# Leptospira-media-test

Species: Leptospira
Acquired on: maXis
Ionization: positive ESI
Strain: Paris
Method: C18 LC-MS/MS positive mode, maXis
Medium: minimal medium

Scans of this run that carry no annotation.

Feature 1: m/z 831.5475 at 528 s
- major, > 33 %: 831.5445
- minor, ≤ 8 %: 311.2941; 312.2968; 313.3023

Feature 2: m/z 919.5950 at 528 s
- major, > 33 %: 311.2955; 919.5953
- moderate, 8–33 %: 312.2951
- minor, ≤ 8 %: 89.0587; 133.0836; 177.1153; 313.3002; 901.6198

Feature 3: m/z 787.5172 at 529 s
- major, > 33 %: 787.5179
- minor, ≤ 8 %: 311.2966; 312.2973; 313.3069

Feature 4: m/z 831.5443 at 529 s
- major, > 33 %: 831.5422
- minor, ≤ 8 %: 311.2937; 312.3016; 313.3005

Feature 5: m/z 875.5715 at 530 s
- major, > 33 %: 311.2960; 875.5703
- moderate, 8–33 %: 133.0871; 312.2986
- minor, ≤ 8 %: 89.0604; 177.1156; 313.3057; 355.3236; 443.3773; 857.6244

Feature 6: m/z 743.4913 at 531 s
- major, > 33 %: 743.4919
- minor, ≤ 8 %: 311.3003; 312.2987; 603.5347

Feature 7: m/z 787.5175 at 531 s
- major, > 33 %: 787.5181
- minor, ≤ 8 %: 311.2941

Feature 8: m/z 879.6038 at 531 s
- major, > 33 %: 879.6005
- minor, ≤ 8 %: 311.2947; 312.3004; 313.3002; 875.5735; 876.5679; 877.5762

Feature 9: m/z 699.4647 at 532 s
- major, > 33 %: 699.4651
- minor, ≤ 8 %: 184.0737

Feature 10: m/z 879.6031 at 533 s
- major, > 33 %: 879.6021
- minor, ≤ 8 %: 311.2973; 312.2990; 875.5740; 876.5710; 877.5740

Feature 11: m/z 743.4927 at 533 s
- major, > 33 %: 743.4940
- moderate, 8–33 %: 311.2937
- minor, ≤ 8 %: 89.0623; 312.2983

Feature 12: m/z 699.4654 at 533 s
- major, > 33 %: 699.4656
- moderate, 8–33 %: 184.0737
- minor, ≤ 8 %: 384.3270; 401.3535

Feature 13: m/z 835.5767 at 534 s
- major, > 33 %: 835.5762
- minor, ≤ 8 %: 311.2972; 312.2950; 831.5386; 832.5461; 833.5532

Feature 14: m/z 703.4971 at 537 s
- major, > 33 %: 703.4970
- moderate, 8–33 %: 184.0733
- minor, ≤ 8 %: 185.0764; 311.2971; 312.2996; 313.3005; 385.3346; 699.9805; 700.4747

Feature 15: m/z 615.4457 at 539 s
- major, > 33 %: 615.4448
- minor, ≤ 8 %: 331.1787; 611.9095; 612.3958

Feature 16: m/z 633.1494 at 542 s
- major, > 33 %: 633.1508
- moderate, 8–33 %: 223.0634; 355.0716; 356.0716; 357.0693
- minor, ≤ 8 %: 225.0576; 226.0460; 287.0128; 301.0629; 361.0280

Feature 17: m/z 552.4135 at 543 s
- major, > 33 %: 550.6293; 552.4156
- minor, ≤ 8 %: 311.2945; 550.5742

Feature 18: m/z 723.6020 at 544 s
- major, > 33 %: 723.6014
- minor, ≤ 8 %: 579.5230

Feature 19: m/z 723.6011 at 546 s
- major, > 33 %: 723.6013

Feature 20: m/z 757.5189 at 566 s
- major, > 33 %: 757.5185
- moderate, 8–33 %: 755.4496

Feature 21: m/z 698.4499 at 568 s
- major, > 33 %: 698.4487
- moderate, 8–33 %: 384.3269; 401.3550
- minor, ≤ 8 %: 184.0799; 385.3294; 675.4343; 675.9327

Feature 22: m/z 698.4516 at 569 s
- major, > 33 %: 698.4492
- moderate, 8–33 %: 384.3272; 385.3348; 401.3548; 665.6035
- minor, ≤ 8 %: 184.0759; 675.4453

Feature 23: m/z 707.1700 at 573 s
- major, > 33 %: 707.1702
- moderate, 8–33 %: 184.0737; 223.0618; 299.0612; 355.0705; 356.0688; 357.0665; 361.0243
- minor, ≤ 8 %: 286.0150; 301.0594

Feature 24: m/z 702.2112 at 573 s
- major, > 33 %: 184.0738; 299.0628; 355.0719; 359.0276; 371.1031
- moderate, 8–33 %: 223.0639; 356.0736; 360.0262; 384.3241; 429.0891

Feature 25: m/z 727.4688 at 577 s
- major, > 33 %: 727.4704
- minor, ≤ 8 %: 87.0452; 649.4056; 704.4702

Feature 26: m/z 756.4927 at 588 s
- major, > 33 %: 756.4917
- moderate, 8–33 %: 755.4564

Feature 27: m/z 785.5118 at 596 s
- major, > 33 %: 785.5147
- minor, ≤ 8 %: 87.0395; 475.2874; 533.3271; 649.4111; 707.4346; 762.5060

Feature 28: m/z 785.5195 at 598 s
- major, > 33 %: 785.5107
- minor, ≤ 8 %: 417.2403; 763.0147; 765.5027

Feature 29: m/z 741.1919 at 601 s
- major, > 33 %: 149.0460; 239.0944; 299.0622; 359.0289; 415.0382
- moderate, 8–33 %: 167.0558; 225.0452; 285.0099; 300.0626; 360.0299

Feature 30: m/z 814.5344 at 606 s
- major, > 33 %: 814.5315
- minor, ≤ 8 %: 190.9052; 311.2972; 355.0620; 417.2488; 765.5071; 792.0266; 792.5373

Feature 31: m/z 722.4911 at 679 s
- major, > 33 %: 495.2667; 551.3292; 607.3921; 608.3954; 663.4520; 664.4578; 685.4352
- moderate, 8–33 %: 496.2678; 552.3316; 686.4409

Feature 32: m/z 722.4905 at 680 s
- major, > 33 %: 495.2650; 551.3284; 607.3911; 608.3906; 663.4523; 685.4374
- moderate, 8–33 %: 496.2713; 552.3339; 664.4600; 686.4358

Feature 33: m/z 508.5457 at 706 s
- major, > 33 %: 508.5482
- minor, ≤ 8 %: 115.9646; 256.2621

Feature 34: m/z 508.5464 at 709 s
- major, > 33 %: 508.5472
- moderate, 8–33 %: 256.2685
